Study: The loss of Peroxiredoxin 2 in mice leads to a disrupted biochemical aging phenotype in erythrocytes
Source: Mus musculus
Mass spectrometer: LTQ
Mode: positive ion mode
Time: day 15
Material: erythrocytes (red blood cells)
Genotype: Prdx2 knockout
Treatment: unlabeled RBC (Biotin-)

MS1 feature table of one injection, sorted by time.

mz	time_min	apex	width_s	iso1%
300.0	2.64	2.3e4	4	-
479.2	2.64	1.8e4	3	36
193.6	2.65	2.7e4	1	-
140.2	2.65	1.3e4	4	-
410.8	2.66	2.3e4	4	-
228.1	2.66	1.3e4	5	-
268.1	2.67	4.5e4	3	-
172.2	2.67	2.9e4	6	-
251.1	2.67	2.1e4	7	-
235.1	2.67	1.7e4	8	-
441.9	2.67	1.0e4	3	-
194.3	2.68	2.9e4	4	-
193.2	2.68	1.6e4	4	-
344.2	2.68	6.6e4	2	17
403.2	2.68	2.7e4	2	-
404.2	2.68	2.0e4	2	-
295.1	2.68	1.4e4	4	-
191.1	2.69	3.2e4	6	-
258.0	2.69	2.6e4	2	-
189.1	2.69	1.6e4	5	-
333.2	2.69	1.4e4	2	-
394.4	2.70	7.0e4	3	-
357.3	2.70	5.5e4	3	-
363.2	2.70	2.2e4	3	-
236.1	2.70	1.4e4	6	-
372.2	2.70	2.8e4	2	29
155.1	2.70	2.4e4	5	-
232.1	2.70	1.3e4	6	-
121.1	2.71	4.8e4	5	-
233.2	2.71	2.5e4	5	-
411.6	2.72	3.6e4	6	-
182.1	2.72	2.9e4	6	-
190.1	2.72	2.4e4	6	-
194.0	2.72	2.2e4	2	-
336.7	2.72	1.5e4	2	-
209.2	2.72	3.4e4	3	-
126.2	2.72	1.0e4	6	-
156.1	2.73	2.7e4	2	-
387.0	2.73	1.6e4	3	-
653.8	2.73	1.4e4	3	-
477.8	2.73	1.3e4	2	-
346.1	2.74	3.5e4	3	-
315.8	2.74	3.4e4	2	-
383.9	2.74	3.4e4	2	-
468.9	2.74	2.8e4	2	-
415.6	2.74	2.8e4	4	22
853.5	2.74	2.8e4	3	-
343.9	2.74	2.5e4	3	-
347.9	2.74	2.3e4	4	-
499.8	2.74	2.2e4	2	-
354.1	2.74	2.2e4	5	-
366.9	2.74	2.0e4	3	-
427.9	2.74	2.0e4	4	-
405.1	2.74	1.7e4	3	-
421.3	2.74	1.7e4	2	-
334.6	2.74	1.4e4	2	-
285.5	2.74	1.4e4	3	-
626.1	2.74	1.4e4	3	-
849.4	2.74	1.3e4	4	-
254.1	2.74	1.3e4	7	-
655.0	2.74	1.3e4	4	-
402.3	2.74	7.6e4	3	-
367.8	2.74	5.5e4	2	-
365.5	2.74	3.2e4	3	-
274.1	2.74	2.8e4	3	-
379.7	2.74	2.4e4	2	31
348.2	2.74	2.3e4	3	-
257.0	2.74	2.2e4	2	-
287.0	2.74	2.1e4	3	-
370.1	2.74	2.1e4	2	-
302.0	2.74	2.0e4	3	-
500.2	2.74	1.8e4	4	-
298.2	2.74	1.7e4	3	-
385.0	2.74	1.6e4	3	-
288.0	2.74	1.3e4	3	-
242.2	2.74	1.3e4	2	-
497.9	2.74	1.3e4	3	-
112.3	2.74	1.1e4	3	-
484.2	2.74	1.1e4	4	-
595.7	2.75	5.9e4	2	33
222.1	2.75	4.5e4	3	-
224.0	2.75	4.1e4	9	-
368.8	2.75	3.0e4	1	-
305.9	2.75	2.4e4	2	-
284.6	2.75	2.2e4	2	-
350.8	2.75	1.8e4	2	37
334.0	2.75	1.8e4	3	-
352.8	2.75	1.2e4	4	-
308.0	2.76	3.4e4	2	-
330.9	2.76	2.7e4	3	29
239.2	2.76	2.4e4	2	-
423.1	2.76	1.1e4	2	-
345.5	2.77	1.5e4	2	-
299.1	2.77	1.6e4	2	-
309.2	2.77	1.3e4	2	-
300.2	2.77	1.1e4	4	-
328.1	2.78	1.6e4	2	-
254.2	2.78	1.1e4	5	-
430.2	2.79	5.8e4	2	38
410.3	2.79	1.8e4	9	-
189.1	2.79	1.8e4	11	-
458.9	2.80	1.3e4	2	-
257.1	2.80	1.3e4	3	-
323.3	2.81	1.5e4	5	-
252.1	2.81	1.4e4	4	-
411.9	2.81	2.3e4	7	-
270.1	2.81	1.9e4	2	-
273.1	2.81	1.0e4	10	-
339.2	2.82	2.2e4	2	-
560.2	2.82	1.8e4	2	42
340.2	2.83	5.7e4	2	31
190.1	2.83	2.5e4	12	-
500.1	2.83	1.6e4	3	-
232.0	2.84	1.4e4	11	-
409.1	2.85	1.5e4	21	-
178.1	2.85	3.0e4	12	-
407.3	2.85	1.7e4	2	-
259.2	2.85	1.2e4	7	-
230.1	2.86	1.9e4	8	-
416.2	2.87	2.8e4	2	-
409.5	2.88	1.4e4	9	-
312.2	2.88	1.1e4	3	-
194.1	2.89	4.5e4	3	-
211.0	2.89	3.7e4	3	-
274.2	2.90	1.1e4	2	-
365.0	2.92	3.3e4	3	40
121.1	2.92	4.1e4	11	-
347.1	2.92	2.6e4	3	-
381.7	2.92	1.6e4	2	-
348.1	2.92	1.6e4	3	-
364.2	2.92	1.2e4	3	-
187.0	2.93	3.5e4	47	-
219.0	2.93	1.6e4	11	-
411.0	2.94	3.6e4	18	-
415.3	2.94	2.1e4	2	44
346.1	2.94	1.8e4	2	-
379.4	2.94	1.5e4	1	-
402.0	2.94	1.4e4	1	-
412.6	2.94	1.1e4	5	-
587.8	2.94	1.0e4	2	49
637.6	2.95	7.2e4	2	-
303.9	2.95	4.3e4	2	18
639.8	2.95	4.3e4	2	44
266.0	2.95	3.3e4	2	-
377.7	2.95	1.8e4	2	-
351.3	2.95	1.7e4	2	-
636.8	2.95	1.7e4	2	-
329.1	2.95	1.5e4	14	-
275.1	2.95	1.4e4	3	-
277.0	2.95	1.3e4	2	-
430.4	2.95	1.2e4	3	-
454.0	2.95	1.1e4	5	-
371.9	2.95	1.1e4	4	-
268.1	2.96	3.0e4	3	-
270.3	2.96	2.1e4	2	-
374.9	2.96	2.1e4	2	29
413.0	2.96	2.0e4	4	-
305.8	2.96	1.9e4	2	-
319.2	2.96	1.8e4	2	-
426.0	2.96	1.5e4	7	-
413.6	2.96	1.5e4	2	-
318.2	2.96	1.5e4	2	-
798.7	2.96	1.2e4	3	-
379.9	2.96	1.2e4	3	-
381.0	2.96	1.1e4	2	-
260.2	2.97	6.1e4	2	22
430.9	2.97	1.2e4	3	-
432.2	2.99	8.8e4	2	19
214.0	2.99	8.0e4	2	-
213.1	2.99	4.9e4	2	-
219.1	2.99	3.5e4	3	-
216.1	2.99	3.1e4	3	-
215.1	2.99	2.9e4	5	-
232.1	2.99	2.4e4	3	-
142.1	2.99	7.3e4	2	-
143.1	2.99	2.9e4	13	-
451.2	3.00	1.4e4	3	24
429.2	3.00	1.1e4	2	-
280.1	3.01	2.3e4	2	-
359.2	3.01	1.6e4	3	-
460.2	3.01	1.2e4	3	-
360.2	3.02	1.3e4	3	-
233.2	3.03	1.7e4	11	-
121.1	3.04	3.7e4	13	-
411.7	3.04	3.6e4	11	-
347.2	3.08	1.2e4	6	-
394.4	3.09	6.5e4	8	-
346.2	3.09	2.0e4	3	-
348.2	3.09	1.1e4	5	-
401.4	3.09	1.1e4	11	-
416.3	3.10	1.9e4	2	-
207.1	3.11	4.4e4	3	-
321.1	3.11	1.8e4	2	-
476.2	3.11	6.9e4	2	21
408.7	3.11	1.5e4	5	-
101.2	3.12	1.5e4	9	-
193.2	3.13	2.4e4	41	-
495.3	3.13	1.2e4	2	33
227.0	3.13	3.3e4	3	-
210.0	3.14	5.5e4	13	-
259.1	3.14	1.1e4	10	-
504.2	3.14	1.0e4	3	36
262.1	3.16	1.4e4	8	-
462.0	3.16	1.2e4	2	-
276.0	3.17	5.6e4	2	31
255.1	3.18	3.8e4	3	-
156.0	3.18	2.4e4	3	-
348.1	3.18	2.3e4	2	-
360.3	3.18	2.3e4	2	-
632.8	3.18	2.1e4	2	49
345.0	3.18	1.6e4	3	-
470.6	3.18	1.6e4	2	37
361.3	3.18	1.3e4	2	-
406.9	3.18	1.1e4	1	-
448.9	3.18	5.0e4	3	-
359.3	3.18	2.8e4	2	-
285.9	3.18	1.2e4	6	-
155.1	3.19	2.6e4	48	-
304.2	3.19	2.4e4	3	-
248.1	3.19	1.9e4	4	-
346.1	3.19	1.6e4	2	-
138.2	3.20	3.9e4	5	-
104.2	3.20	3.2e4	49	-
409.0	3.21	1.5e4	3	-
189.0	3.22	2.9e4	13	-
520.3	3.23	6.6e4	2	-
172.2	3.23	6.1e4	6	-
226.1	3.23	3.1e4	3	-
162.1	3.23	2.1e4	22	-
460.2	3.23	1.4e4	3	-
329.9	3.23	2.8e4	19	-
243.0	3.23	1.6e4	3	-
408.3	3.23	1.1e4	5	-
534.2	3.24	8.0e4	2	-
441.4	3.24	2.1e4	3	-
461.9	3.24	1.5e4	3	-
539.4	3.24	1.3e4	2	24
361.1	3.26	5.6e4	2	25
191.1	3.26	2.6e4	36	-
349.1	3.26	2.0e4	3	28
383.4	3.26	1.3e4	2	-
295.2	3.27	1.9e4	2	-
296.2	3.27	1.7e4	2	-
517.2	3.27	1.4e4	2	43
393.2	3.27	1.1e4	10	-
222.1	3.28	1.6e4	34	-
409.3	3.28	1.5e4	13	-
323.3	3.28	1.4e4	21	-
410.9	3.30	3.6e4	5	-
426.0	3.30	2.0e4	10	-
231.0	3.30	1.8e4	14	-
811.0	3.30	1.0e4	7	-
315.2	3.31	1.3e4	2	-
122.2	3.31	1.2e4	25	-
413.3	3.31	1.1e4	3	-
409.8	3.32	1.7e4	3	-
564.3	3.33	5.2e4	2	25
129.1	3.34	5.0e4	35	-
578.3	3.34	6.0e4	2	25
411.7	3.34	4.4e4	15	-
504.3	3.34	1.2e4	2	31
346.1	3.34	1.2e4	3	-
144.2	3.36	1.6e4	16	-
592.2	3.36	1.1e4	2	-
119.1	3.39	2.5e4	46	-
410.1	3.39	2.1e4	19	-
278.2	3.39	1.8e4	10	-
312.4	3.39	1.5e4	2	-
174.1	3.40	5.0e4	22	-
211.0	3.41	3.7e4	5	-
411.1	3.41	3.5e4	2	-
100.2	3.41	3.2e4	47	-
301.0	3.41	2.2e4	3	-
284.1	3.41	1.3e4	15	-
318.1	3.41	1.1e4	4	-
343.0	3.41	1.0e4	5	-
302.1	3.41	1.2e4	9	-
238.1	3.41	1.1e4	22	-
192.1	3.43	5.0e4	3	-
175.0	3.43	4.5e4	35	-
608.3	3.43	4.5e4	2	35
622.3	3.43	3.6e4	2	35
146.1	3.43	3.4e4	3	-
379.0	3.43	2.4e4	2	35
361.3	3.43	1.1e4	2	-
384.1	3.43	1.1e4	2	-
326.4	3.43	1.1e4	3	-
377.9	3.44	4.2e4	2	-
320.1	3.44	2.3e4	3	-
383.2	3.44	1.6e4	3	-
271.1	3.44	1.4e4	21	-
310.1	3.44	1.1e4	7	-
159.1	3.46	3.1e4	36	-
158.1	3.46	2.6e4	9	-
176.0	3.47	4.6e4	7	-
208.1	3.47	2.9e4	24	-
272.1	3.47	1.4e4	5	-
154.2	3.47	1.3e4	25	-
160.1	3.48	2.4e4	46	-
287.0	3.48	1.4e4	7	-
394.4	3.48	8.0e4	5	-
177.0	3.48	2.9e4	35	-
128.2	3.48	1.7e4	19	-
225.1	3.50	1.5e4	22	-
463.5	3.50	1.4e4	3	-
441.2	3.50	1.2e4	4	-
411.2	3.51	4.2e4	3	-
464.0	3.51	3.7e4	3	-
335.1	3.51	3.7e4	3	26
178.1	3.51	3.3e4	36	-
148.2	3.51	3.3e4	48	-
652.3	3.51	2.3e4	2	-
259.1	3.51	1.3e4	9	-
342.1	3.52	2.6e4	2	-
216.1	3.52	2.0e4	21	-
126.2	3.52	1.5e4	8	-
161.0	3.52	3.1e4	35	-
666.3	3.52	2.3e4	2	33
254.1	3.52	1.4e4	27	-
127.2	3.53	8.5e4	2	-
391.0	3.53	2.5e4	37	-
141.2	3.53	2.1e4	7	-
370.1	3.53	1.3e4	3	-
294.1	3.53	1.1e4	3	-
299.1	3.54	2.8e4	5	-
282.0	3.54	1.4e4	3	-
811.0	3.54	1.4e4	8	-
281.1	3.54	1.3e4	4	-
313.0	3.54	3.6e4	7	-
398.3	3.54	2.1e4	3	-
451.7	3.54	1.8e4	4	-
326.2	3.54	1.5e4	3	-
812.0	3.54	1.3e4	8	-
277.1	3.54	1.2e4	2	-
439.4	3.54	1.2e4	2	-
646.1	3.54	1.2e4	3	-
291.1	3.54	1.1e4	4	-
382.3	3.55	7.4e4	3	-
595.0	3.55	6.5e4	2	-
448.0	3.55	5.4e4	3	-
415.2	3.55	5.0e4	3	-
424.2	3.55	4.6e4	3	-
241.0	3.55	4.4e4	3	-
597.8	3.55	4.3e4	3	56
427.2	3.55	3.7e4	3	-
613.0	3.55	3.0e4	3	27
399.2	3.55	2.6e4	3	-
428.1	3.55	2.4e4	1	-
420.1	3.55	2.0e4	2	-
429.2	3.55	2.0e4	4	-
430.5	3.55	1.9e4	2	-
413.4	3.55	1.7e4	5	-
601.0	3.55	1.7e4	4	-
266.3	3.55	1.7e4	6	-
565.1	3.55	1.4e4	2	-
477.8	3.55	1.1e4	2	-
360.1	3.56	8.8e4	2	-
595.9	3.56	8.3e4	2	-
425.2	3.56	8.0e4	2	-
580.1	3.56	7.8e4	2	32
423.2	3.56	7.4e4	3	-
359.3	3.56	6.7e4	2	-
596.8	3.56	6.2e4	3	-
219.1	3.56	5.9e4	3	-
137.2	3.56	4.7e4	10	-
426.1	3.56	4.7e4	3	-
233.0	3.56	3.8e4	2	-
610.9	3.56	2.8e4	3	-
289.1	3.56	2.8e4	4	-
416.3	3.56	2.7e4	3	-
758.9	3.56	2.1e4	2	-
611.9	3.56	2.0e4	3	-
479.2	3.56	1.8e4	2	-
409.0	3.56	1.7e4	9	-
414.2	3.56	1.6e4	4	-
456.2	3.56	1.6e4	2	-
338.2	3.56	1.5e4	4	-
431.3	3.56	1.5e4	2	-
337.0	3.56	1.5e4	6	-
358.1	3.56	1.4e4	4	-
372.7	3.56	1.3e4	3	-
179.2	3.56	8.1e4	3	-
593.8	3.56	7.3e4	2	-
375.6	3.56	6.0e4	1	-
448.8	3.56	4.0e4	2	47
603.0	3.56	3.6e4	2	58
578.0	3.56	3.1e4	4	-
296.3	3.56	2.7e4	4	-
604.8	3.56	2.6e4	2	-
592.5	3.56	2.3e4	3	-
364.0	3.56	2.1e4	2	-
314.1	3.56	2.1e4	6	-
406.8	3.56	1.6e4	3	-
564.0	3.56	1.5e4	3	-
432.2	3.56	1.4e4	4	-
309.9	3.56	1.3e4	6	-
602.3	3.57	2.9e4	3	-
591.7	3.57	1.8e4	3	-
610.0	3.57	1.7e4	3	-
591.1	3.57	1.2e4	4	-
